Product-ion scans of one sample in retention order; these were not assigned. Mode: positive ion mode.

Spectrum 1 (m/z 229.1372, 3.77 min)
67.052 50
70.069 100
85.997 50
86.097 50

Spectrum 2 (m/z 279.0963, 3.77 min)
57.067 14
84.049 14
88.031 29
88.036 14
94.055 14
99.004 14
136.084 29
146.049 43
149.023 100
174.049 43

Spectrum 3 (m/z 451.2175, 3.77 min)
72.080 67
120.083 100
211.116 67
219.112 33
223.107 67

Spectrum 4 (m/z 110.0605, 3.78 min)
56.045 33
66.029 67
67.041 67
69.051 33
82.054 33
83.058 100
95.033 33
110.064 67

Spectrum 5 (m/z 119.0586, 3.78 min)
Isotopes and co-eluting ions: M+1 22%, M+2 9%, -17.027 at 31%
51.025 50
65.031 50
76.024 100
78.029 50
91.058 100
92.042 50
103.026 100
119.055 100

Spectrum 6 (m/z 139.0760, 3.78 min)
65.033 25
67.047 25
78.034 75
92.047 50
93.053 50
94.064 100
95.062 50
96.067 75
96.077 50
137.064 75

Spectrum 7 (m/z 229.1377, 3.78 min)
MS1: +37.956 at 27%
86.001 50
87.024 50
97.009 100
109.090 50
112.895 50
126.066 50
139.077 50

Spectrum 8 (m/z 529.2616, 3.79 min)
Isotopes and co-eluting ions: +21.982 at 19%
86.091 25
120.081 100
182.076 25
235.113 50
302.193 25
329.138 25
329.153 50
329.171 25
330.176 50
394.053 25

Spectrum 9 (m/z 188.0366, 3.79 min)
58.065 50
72.041 50
72.080 100
86.054 50
97.099 50
100.072 100
114.085 50
139.044 100
170.058 50

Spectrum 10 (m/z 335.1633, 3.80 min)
60.042 100
94.071 100
99.009 100
111.072 100
155.113 100
172.058 100
176.064 100
185.145 100
214.111 100
230.149 100

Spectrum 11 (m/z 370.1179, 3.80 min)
89.057 100

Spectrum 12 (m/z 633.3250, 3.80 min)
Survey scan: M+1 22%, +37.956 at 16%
86.092 33
287.149 67
356.159 100
374.154 33
374.184 67
455.217 33
455.241 67
473.218 33
473.249 67

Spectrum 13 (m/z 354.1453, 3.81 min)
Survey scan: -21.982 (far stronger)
115.031 50
219.129 50
219.150 50
251.143 100
267.109 50
308.141 50

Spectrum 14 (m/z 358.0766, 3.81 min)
122.994 100
165.047 50
167.012 50
268.033 50
270.099 50
312.075 50
341.097 50

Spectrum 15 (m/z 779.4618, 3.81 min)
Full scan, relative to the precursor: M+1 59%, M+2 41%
184.072 27
692.427 7
701.457 20
701.498 14
735.463 7
735.497 20
779.462 100

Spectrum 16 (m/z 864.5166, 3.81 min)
184.066 100
732.349 33
732.379 33
779.474 33

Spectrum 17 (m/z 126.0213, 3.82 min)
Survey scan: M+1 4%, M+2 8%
44.050 100

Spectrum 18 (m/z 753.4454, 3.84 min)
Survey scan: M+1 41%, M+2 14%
184.076 100
616.388 15
650.396 15
666.383 15
666.423 15
675.461 60
709.429 15
709.448 22
709.497 22
751.124 15

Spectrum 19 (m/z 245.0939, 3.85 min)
80.048 40
82.029 20
84.043 20
86.099 40
97.026 20
112.056 20
113.040 20
114.034 60
124.026 20
142.031 100

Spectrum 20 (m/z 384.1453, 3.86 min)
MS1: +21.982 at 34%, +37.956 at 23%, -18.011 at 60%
102.092 100
136.076 100
184.074 100
189.061 50
278.113 50
296.124 50
296.143 50

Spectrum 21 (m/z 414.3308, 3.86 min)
76.040 33
84.077 33
88.019 67
129.102 65
129.112 22
130.049 22
130.086 54
147.113 54
191.046 100
414.330 44

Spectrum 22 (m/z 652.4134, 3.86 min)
184.074 100

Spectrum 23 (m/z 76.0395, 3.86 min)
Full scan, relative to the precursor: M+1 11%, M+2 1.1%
41.038 100
42.034 100
58.067 50
58.993 50

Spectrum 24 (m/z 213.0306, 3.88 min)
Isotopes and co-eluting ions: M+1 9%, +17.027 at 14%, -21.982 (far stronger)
95.058 100

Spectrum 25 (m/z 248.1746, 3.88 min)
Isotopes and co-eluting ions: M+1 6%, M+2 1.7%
57.066 12
58.072 6
60.082 12
61.083 6
67.052 6
84.043 12
85.026 100
86.032 47
87.032 46
230.100 12

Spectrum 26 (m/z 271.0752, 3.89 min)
116.073 7
124.079 7
134.059 36
149.076 9
150.055 19
152.068 100
163.094 7
166.071 9
176.098 23
219.077 14

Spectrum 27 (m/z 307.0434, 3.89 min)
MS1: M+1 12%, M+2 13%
149.028 100
175.003 100

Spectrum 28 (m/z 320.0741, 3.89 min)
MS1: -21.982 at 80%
145.048 50
145.095 50
188.080 50
242.087 50
242.100 50
244.074 100
288.098 50

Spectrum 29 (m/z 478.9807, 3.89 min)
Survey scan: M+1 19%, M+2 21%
250.985 65
256.134 3
266.962 100

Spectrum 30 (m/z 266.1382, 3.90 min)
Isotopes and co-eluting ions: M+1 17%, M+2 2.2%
57.037 4
60.077 3
60.084 4
85.026 100
105.034 7
136.061 4
136.076 3
137.043 3
144.098 3
207.060 3

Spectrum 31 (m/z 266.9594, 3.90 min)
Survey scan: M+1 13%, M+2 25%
74.062 7
85.028 100
86.028 27
98.983 7
105.030 7
106.036 7
113.031 7
120.077 7
131.043 14
145.098 7

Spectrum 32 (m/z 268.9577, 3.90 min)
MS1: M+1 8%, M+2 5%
40.958 12
46.061 6
85.028 12
88.026 6
94.044 6
119.032 6
136.057 12
136.072 6
137.044 100

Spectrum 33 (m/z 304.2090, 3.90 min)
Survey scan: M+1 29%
55.052 11
60.079 11
60.085 11
85.030 100
97.095 11
125.097 11
152.069 11
197.067 11
304.211 11

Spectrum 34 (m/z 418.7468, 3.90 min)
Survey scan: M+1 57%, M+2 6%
71.085 6
76.025 6
86.089 6
86.095 13
97.019 6
112.885 6
184.074 100
184.091 13
212.115 13
228.995 13

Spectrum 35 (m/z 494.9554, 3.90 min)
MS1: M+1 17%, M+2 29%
266.960 100
267.006 3

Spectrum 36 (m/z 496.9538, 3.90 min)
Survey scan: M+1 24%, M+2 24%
114.891 9
266.965 100
268.954 100

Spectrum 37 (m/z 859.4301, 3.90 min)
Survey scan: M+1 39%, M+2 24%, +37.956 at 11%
478.964 100

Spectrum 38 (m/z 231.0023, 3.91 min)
40.961 100
70.065 28
76.934 28
94.064 14
100.956 28
111.025 28
111.036 28
116.011 14
117.961 14
126.055 14

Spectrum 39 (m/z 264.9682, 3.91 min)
56.050 20
81.042 40
82.028 40
100.068 20
112.043 40
114.893 20
122.072 100
136.062 80
144.046 40
148.060 20

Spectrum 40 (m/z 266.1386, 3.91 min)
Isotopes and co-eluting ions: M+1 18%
85.026 100
105.034 9
144.095 3

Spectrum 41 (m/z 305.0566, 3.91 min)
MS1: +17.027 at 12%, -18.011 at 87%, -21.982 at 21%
85.025 100
88.075 100
114.896 100
115.084 100
124.045 100
145.042 100

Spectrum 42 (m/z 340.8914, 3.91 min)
57.070 33
100.043 33
112.891 67
114.888 33
228.093 67
229.044 33
233.041 67
247.047 33
266.937 33
266.958 100

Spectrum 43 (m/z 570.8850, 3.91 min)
89.056 25
106.053 50
133.079 25
155.000 25
266.967 100
268.945 50
268.961 50
268.977 25
293.237 25
494.952 75

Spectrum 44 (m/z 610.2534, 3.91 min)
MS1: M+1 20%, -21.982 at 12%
281.034 33
355.070 100
452.245 33
489.046 33
527.893 33

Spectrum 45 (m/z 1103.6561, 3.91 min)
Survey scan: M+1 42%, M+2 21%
1103.558 10
1103.642 100
1103.777 5
1103.806 5

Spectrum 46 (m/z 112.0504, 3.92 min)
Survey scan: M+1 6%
52.015 33
54.036 67
56.047 33
67.026 33
68.010 33
69.043 33
82.049 67
83.058 100
94.042 100
95.026 100

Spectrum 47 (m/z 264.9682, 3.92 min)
72.040 20
82.026 20
112.891 20
112.900 40
114.882 20
114.894 40
116.891 20
122.070 100
136.059 60
144.039 20

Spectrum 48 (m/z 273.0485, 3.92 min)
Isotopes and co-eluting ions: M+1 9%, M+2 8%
115.037 33
134.055 33
150.052 33
152.068 100
152.080 33
191.091 33

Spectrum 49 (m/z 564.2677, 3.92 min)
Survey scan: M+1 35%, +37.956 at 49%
89.064 20
112.895 20
114.887 20
223.971 40
266.955 40
341.286 40
355.173 40
477.234 40
477.262 40
564.275 100

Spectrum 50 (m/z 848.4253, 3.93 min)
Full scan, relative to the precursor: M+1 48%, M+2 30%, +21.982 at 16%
789.301 6
789.349 11
789.372 8
789.388 6
845.797 6
848.435 100

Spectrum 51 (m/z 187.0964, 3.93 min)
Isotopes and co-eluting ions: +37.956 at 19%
81.039 33
104.035 67
112.898 100
141.099 33

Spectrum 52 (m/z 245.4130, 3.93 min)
80.047 33
82.026 33
85.029 67
112.040 33
113.049 33
120.052 67
125.028 33
163.049 100
167.043 33

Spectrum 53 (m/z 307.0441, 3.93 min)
112.898 100
149.019 50

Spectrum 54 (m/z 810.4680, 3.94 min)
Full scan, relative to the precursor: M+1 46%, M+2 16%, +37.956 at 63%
184.078 15
751.486 2
792.419 2
792.463 2
807.874 2
807.929 3
810.476 100

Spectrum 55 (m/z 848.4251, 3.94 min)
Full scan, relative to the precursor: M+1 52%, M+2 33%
622.182 1
665.331 1
665.371 1
789.301 3
789.372 9
789.388 6
810.440 3
810.464 4
845.797 3
848.419 100

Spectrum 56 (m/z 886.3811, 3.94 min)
703.312 1
703.349 2
827.256 2
827.288 5
827.349 4
848.361 1
848.402 2
848.451 1
883.608 2
886.384 100

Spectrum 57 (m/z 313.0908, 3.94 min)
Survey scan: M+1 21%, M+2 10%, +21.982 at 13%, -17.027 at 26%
313.370 100

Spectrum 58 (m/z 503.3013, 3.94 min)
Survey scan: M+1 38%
86.091 33
162.949 67
162.960 100
444.218 67
444.247 100
444.262 33
503.303 67

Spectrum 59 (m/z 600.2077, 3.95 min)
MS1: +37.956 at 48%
133.086 12
339.298 12
340.288 24
495.133 12
495.190 12
513.155 61
513.184 100
513.222 37
582.255 12
600.216 61

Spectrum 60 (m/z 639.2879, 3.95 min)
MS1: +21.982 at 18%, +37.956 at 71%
45.031 25
184.066 50
298.972 25
298.991 75
300.987 25
301.002 25
639.280 100

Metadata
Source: Homo sapiens
Acquired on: ABI Sciex 6600 TripleTOF
Sample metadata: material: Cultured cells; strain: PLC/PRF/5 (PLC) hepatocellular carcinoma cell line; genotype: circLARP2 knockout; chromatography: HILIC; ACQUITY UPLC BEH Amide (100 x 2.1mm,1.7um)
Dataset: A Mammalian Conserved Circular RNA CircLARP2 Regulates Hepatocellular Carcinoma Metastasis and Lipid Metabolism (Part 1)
